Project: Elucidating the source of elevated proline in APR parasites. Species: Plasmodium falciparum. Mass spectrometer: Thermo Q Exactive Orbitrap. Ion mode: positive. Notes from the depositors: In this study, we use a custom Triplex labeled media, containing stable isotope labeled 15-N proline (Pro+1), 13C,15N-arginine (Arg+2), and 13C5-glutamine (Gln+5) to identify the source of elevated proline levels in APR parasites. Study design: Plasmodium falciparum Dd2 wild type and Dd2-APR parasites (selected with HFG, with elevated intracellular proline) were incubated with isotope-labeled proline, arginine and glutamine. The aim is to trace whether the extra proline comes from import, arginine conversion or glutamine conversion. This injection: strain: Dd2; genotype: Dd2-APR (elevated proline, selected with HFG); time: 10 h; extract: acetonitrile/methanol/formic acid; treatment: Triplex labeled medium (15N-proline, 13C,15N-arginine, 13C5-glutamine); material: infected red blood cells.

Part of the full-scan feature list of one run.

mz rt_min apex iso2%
216.096 13.00 1.1e5 -
77.038 13.01 5.1e5 -
214.079 13.03 1.7e5 -
214.056 13.03 1.5e5 -
279.686 13.05 2.8e5 -
215.089 13.06 1.3e5 -
142.948 13.08 3.5e5 -
77.038 13.08 4.9e5 -
214.123 13.08 1.6e5 -
214.101 13.12 1.7e5 -
100.102 13.12 1.5e5 -
141.959 13.13 2.4e5 -
214.058 13.17 1.2e5 -
215.089 13.17 1.2e5 -
132.102 13.21 1.9e5 -
214.175 13.21 1.2e5 -
214.079 13.22 1.7e5 -
413.267 13.26 1.5e5 -
214.172 13.28 2.1e5 -
77.038 13.29 5.0e5 -
214.008 13.38 2.0e5 -
77.038 13.38 5.4e5 -
214.101 13.38 2.1e5 -
214.055 13.42 1.5e5 -
214.123 13.43 1.5e5 -
100.086 13.43 1.3e5 -
77.038 13.45 5.0e5 -
77.038 13.49 5.2e5 -
214.101 13.50 2.0e5 -
186.222 13.50 1.2e5 -
214.058 13.50 1.6e5 -
250.178 13.57 4.0e5 -
266.173 13.57 1.3e5 -
100.066 13.59 1.1e5 -
214.079 13.60 1.7e5 -
214.008 13.60 2.0e5 -
214.121 13.66 1.3e5 -
214.054 13.68 1.4e5 -
216.097 13.69 1.2e5 -
214.172 13.69 2.1e5 -
214.124 13.74 1.6e5 -
215.089 13.74 1.2e5 -
198.259 13.74 1.1e5 -
214.081 13.76 1.4e5 -
198.178 13.76 1.1e5 -
100.079 13.77 2.3e5 -
100.086 13.78 1.1e5 -
214.008 13.78 2.0e5 -
214.057 13.79 1.7e5 -
214.173 13.79 2.1e5 -
77.038 13.81 5.6e5 -
214.079 13.83 2.0e5 -
101.079 13.86 7.0e5 -
100.102 13.92 1.4e5 -
214.124 13.93 1.4e5 -
100.078 13.97 1.5e5 -
100.078 13.99 1.7e5 -
721.622 13.99 1.3e5 -
723.290 14.00 1.1e5 -
100.079 14.01 1.7e5 -
214.055 14.02 1.2e5 -
756.451 14.02 1.7e5 -
757.605 14.03 2.5e5 -
722.289 14.03 1.3e5 -
688.321 14.04 1.5e5 -
722.241 14.04 1.5e5 -
723.386 14.05 1.3e5 -
757.653 14.05 1.9e5 -
758.602 14.06 1.2e5 -
719.812 14.06 1.1e5 -
688.641 14.06 2.6e5 -
758.553 14.07 1.1e5 -
722.528 14.07 1.5e5 -
759.302 14.07 1.1e5 -
688.686 14.08 2.9e5 -
756.503 14.09 1.7e5 -
718.430 14.09 1.3e5 -
754.403 14.09 1.2e5 -
755.253 14.09 1.3e5 -
758.502 14.09 1.1e5 -
720.622 14.09 1.3e5 -
718.906 14.10 1.3e5 -
754.348 14.10 1.3e5 -
721.051 14.10 4.6e5 -
755.153 14.10 1.8e5 -
720.386 14.10 1.7e5 -
722.289 14.10 1.5e5 -
214.101 14.10 1.3e5 -
755.550 14.11 1.1e5 -
756.602 14.11 1.3e5 -
722.576 14.11 1.3e5 -
757.403 14.12 8.0e5 -
688.413 14.12 3.1e5 -
658.527 14.12 1.5e5 -
658.744 14.12 1.5e5 -
721.146 14.13 7.1e5 -
757.103 14.13 4.5e5 -
688.367 14.13 2.5e5 -
756.352 14.13 2.2e5 -
722.383 14.13 2.0e5 -
719.239 14.13 2.0e5 -
658.830 14.13 1.5e5 -
719.859 14.13 1.5e5 -
756.699 14.13 1.4e5 -
758.302 14.13 1.3e5 -
214.174 14.13 1.2e5 -
754.853 14.13 1.1e5 -
721.099 14.13 7.8e5 -
688.732 14.13 2.0e5 -
720.668 14.13 1.7e5 -
757.653 14.13 2.0e5 -
722.335 14.13 1.7e5 -
718.812 14.13 1.2e5 -
688.686 14.14 3.3e5 -
720.432 14.14 2.3e5 -
755.301 14.14 1.3e5 -
752.454 14.14 1.1e5 -
721.528 14.14 5.8e5 -
688.641 14.14 3.8e5 -
753.745 14.14 1.4e5 -
756.398 14.14 1.2e5 -
721.432 14.15 7.6e5 -
720.333 14.15 1.8e5 -
719.715 14.15 1.5e5 -
658.437 14.15 1.2e5 -
757.454 14.15 5.6e5 -
721.003 14.15 2.2e5 -
688.778 14.15 2.2e5 -
721.622 14.15 2.2e5 -
719.193 14.15 2.0e5 -
718.573 14.15 1.5e5 -
722.383 14.16 1.7e5 -
753.701 14.16 1.5e5 -
757.705 14.16 1.4e5 -
756.301 14.16 1.3e5 -
753.552 14.16 1.3e5 -
720.238 14.16 1.1e5 -
688.549 14.16 4.8e5 -
719.290 14.16 1.4e5 -
214.006 14.16 1.2e5 -
756.503 14.17 2.6e5 -
688.322 14.17 1.7e5 -
757.504 14.17 6.5e5 -
721.575 14.17 3.5e5 -
755.001 14.17 2.0e5 -
756.705 14.17 1.9e5 -
721.672 14.17 1.8e5 -
658.480 14.17 1.7e5 -
214.101 14.17 1.5e5 -
756.251 14.17 1.4e5 -
739.968 14.17 1.2e5 -
688.458 14.18 4.0e5 -
756.550 14.18 2.3e5 -
755.054 14.18 1.8e5 -
688.868 14.18 1.2e5 -
687.640 14.18 1.2e5 -
688.278 14.18 1.4e5 -
754.604 14.18 1.3e5 -
722.192 14.18 1.2e5 -
721.480 14.19 6.0e5 -
658.788 14.19 2.0e5 -
717.765 14.19 1.6e5 -
658.657 14.19 3.1e5 -
756.352 14.19 3.1e5 -
718.526 14.19 1.7e5 -
718.477 14.19 1.6e5 -
214.009 14.19 1.5e5 -
658.526 14.19 1.4e5 -
753.799 14.19 1.3e5 -
758.353 14.19 2.5e5 -
756.451 14.19 1.9e5 -
214.174 14.19 1.3e5 -
719.720 14.19 1.2e5 -
718.999 14.19 1.2e5 -
719.048 14.19 1.1e5 -
754.953 14.20 1.6e5 -
658.874 14.20 1.6e5 -
720.674 14.20 1.5e5 -
757.053 14.20 3.8e5 -
658.568 14.20 2.2e5 -
720.479 14.20 2.1e5 -
720.384 14.20 2.0e5 -
755.154 14.20 2.0e5 -
756.603 14.20 1.8e5 -
719.098 14.20 1.8e5 -
722.336 14.20 1.7e5 -
757.752 14.20 1.4e5 -
756.404 14.21 1.8e5 -
756.508 14.21 1.4e5 -
755.197 14.21 1.2e5 -
720.434 14.21 2.5e5 -
688.823 14.21 2.0e5 -
718.621 14.21 1.5e5 -
721.860 14.21 1.1e5 -
720.716 14.22 1.8e5 -
739.969 14.22 1.3e5 -
720.622 14.22 2.6e5 -
686.500 14.22 1.5e5 -
755.251 14.23 1.5e5 -
214.100 14.23 1.3e5 -
